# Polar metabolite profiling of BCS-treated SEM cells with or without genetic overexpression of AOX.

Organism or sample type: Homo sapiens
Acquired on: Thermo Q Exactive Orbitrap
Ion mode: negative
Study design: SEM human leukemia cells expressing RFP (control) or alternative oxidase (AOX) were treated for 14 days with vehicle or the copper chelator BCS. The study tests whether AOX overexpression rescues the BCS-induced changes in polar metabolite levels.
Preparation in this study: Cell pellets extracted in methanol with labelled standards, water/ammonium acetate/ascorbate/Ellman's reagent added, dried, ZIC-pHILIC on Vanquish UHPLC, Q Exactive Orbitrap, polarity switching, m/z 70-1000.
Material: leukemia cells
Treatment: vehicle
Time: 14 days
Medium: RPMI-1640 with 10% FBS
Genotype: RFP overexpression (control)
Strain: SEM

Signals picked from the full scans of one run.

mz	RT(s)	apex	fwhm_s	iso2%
91.022	13	2.2e6	14	-
91.022	20	2.2e6	10	-
94.980	33	1.7e6	7	-
91.022	42	2.2e6	4	-
94.980	43	1.8e6	9	-
91.022	50	2.2e6	17	-
94.980	71	1.8e6	33	-
91.022	84	2.2e6	6	-
91.022	88	2.1e6	13	-
885.555	104	6.5e6	7	25
654.304	105	2.9e6	6	6
325.184	105	2.6e7	7	4
339.200	105	5.1e6	7	5
788.549	105	4.6e6	7	16
311.168	106	3.5e7	7	4
297.153	107	2.1e7	8	5
283.264	107	8.3e6	7	-
766.545	107	1.7e6	13	17
255.233	108	1.1e7	10	-
422.996	110	3.5e8	9	-
333.013	110	5.0e7	9	-
350.975	110	3.1e7	9	-
454.968	110	5.1e6	9	-
425.995	110	5.1e6	9	-
382.005	110	4.8e6	9	-
335.015	110	4.6e6	9	-
155.000	110	3.4e6	10	-
180.012	110	2.3e6	10	-
379.006	111	3.7e8	9	8
226.018	111	7.8e7	9	5
242.013	111	2.2e7	9	-
332.006	111	5.1e6	8	-
349.009	111	3.4e6	8	9
336.327	111	3.3e6	8	-
153.997	111	5.3e7	10	-
306.985	111	3.4e7	9	9
424.991	111	3.0e7	9	-
847.006	111	2.1e7	9	26
334.017	111	8.2e6	9	-
152.989	111	7.6e6	10	-
347.034	111	7.2e6	8	-
364.987	111	4.8e6	9	-
335.009	111	3.7e6	9	10
352.971	111	2.8e6	8	-
169.992	111	2.8e6	13	-
155.992	111	2.5e6	9	-
265.028	111	2.4e6	7	-
260.992	111	2.1e6	9	-
276.987	111	1.9e6	8	-
374.245	113	7.0e6	8	-
408.980	113	2.6e6	9	23
820.575	113	2.1e6	19	-
274.002	113	2.1e6	6	-
243.016	113	1.8e6	9	-
293.176	114	4.6e6	9	-
309.170	114	1.7e6	8	-
547.962	115	9.9e6	10	38
171.139	120	2.6e6	10	-
157.123	121	1.1e7	9	-
394.965	124	2.0e6	3	9
192.049	124	9.7e6	9	5
333.091	124	6.8e6	6	4
165.041	124	3.0e6	9	-
289.101	124	2.2e6	6	4
143.108	126	5.2e6	10	-
242.176	131	3.1e7	6	1
457.053	133	2.1e6	7	9
129.092	133	5.2e6	7	-
94.980	135	2.0e6	40	-
120.999	136	6.4e6	6	-
138.020	136	1.7e6	19	-
228.160	138	4.1e6	6	-
236.002	139	4.5e6	6	3
503.980	139	3.5e6	6	8
155.986	139	3.1e7	6	33
115.076	139	8.1e6	7	-
125.988	139	6.9e6	6	31
199.975	139	5.3e6	6	38
161.036	139	4.4e6	6	-
129.056	139	4.1e6	4	-
192.012	139	3.4e6	6	-
141.983	139	2.9e6	6	33
237.051	140	2.3e6	3	-
135.056	141	3.2e7	6	-
165.067	141	2.4e6	6	-
94.980	145	1.9e6	5	-
94.980	150	2.2e6	8	-
381.981	153	2.1e6	13	-
138.020	154	2.3e6	9	-
91.022	160	3.1e6	66	-
138.020	163	2.3e6	8	-
94.980	163	2.2e6	6	-
446.971	165	1.6e7	55	-
170.001	166	9.1e6	15	-
171.998	166	3.2e6	14	-
164.989	172	6.0e6	91	-
179.995	174	5.5e6	84	-
193.008	175	1.1e7	122	-
147.020	175	2.6e6	85	-
178.992	177	7.2e7	87	-
